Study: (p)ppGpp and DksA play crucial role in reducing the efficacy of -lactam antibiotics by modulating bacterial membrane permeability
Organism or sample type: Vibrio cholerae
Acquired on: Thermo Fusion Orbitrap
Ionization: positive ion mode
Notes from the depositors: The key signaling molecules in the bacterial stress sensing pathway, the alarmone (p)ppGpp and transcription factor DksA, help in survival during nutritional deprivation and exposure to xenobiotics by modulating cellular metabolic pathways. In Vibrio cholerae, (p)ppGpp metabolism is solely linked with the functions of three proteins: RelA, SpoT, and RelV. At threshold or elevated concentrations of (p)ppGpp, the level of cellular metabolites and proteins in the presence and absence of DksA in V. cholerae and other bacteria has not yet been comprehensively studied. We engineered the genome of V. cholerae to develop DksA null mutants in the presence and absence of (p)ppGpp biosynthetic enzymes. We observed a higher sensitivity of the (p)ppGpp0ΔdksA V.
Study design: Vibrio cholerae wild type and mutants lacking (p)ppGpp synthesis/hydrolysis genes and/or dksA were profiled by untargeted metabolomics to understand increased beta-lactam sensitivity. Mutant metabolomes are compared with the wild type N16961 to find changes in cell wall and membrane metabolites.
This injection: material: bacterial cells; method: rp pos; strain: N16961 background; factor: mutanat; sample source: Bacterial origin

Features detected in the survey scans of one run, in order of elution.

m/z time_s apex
445.120 212 7.9e5
462.147 213 4.2e4
260.161 215 4.8e4
81.070 217 1.5e5
380.112 222 2.7e5
268.104 228 1.2e6
466.113 228 1.4e5
261.145 228 1.1e5
664.231 228 7.2e4
526.641 229 1.6e5
194.118 231 1.0e5
559.151 233 7.2e5
291.070 233 4.7e5
137.046 235 3.0e6
269.088 235 3.0e6
537.169 235 2.5e6
552.180 235 1.4e6
247.129 235 2.9e5
284.099 236 5.2e6
152.057 236 8.9e5
567.191 236 2.6e5
574.162 236 1.3e5
285.096 236 9.1e4
306.081 238 1.7e5
880.190 238 8.6e4
307.044 238 5.1e4
589.173 238 4.4e4
375.115 244 3.0e5
163.977 244 7.1e4
268.104 245 1.1e5
480.128 245 7.5e4
137.133 247 5.2e5
137.046 247 1.8e5
117.091 247 4.3e4
448.116 249 4.2e4
246.206 251 4.4e4
495.657 252 6.0e5
251.150 252 7.0e4
590.670 256 8.0e4
217.155 256 7.2e4
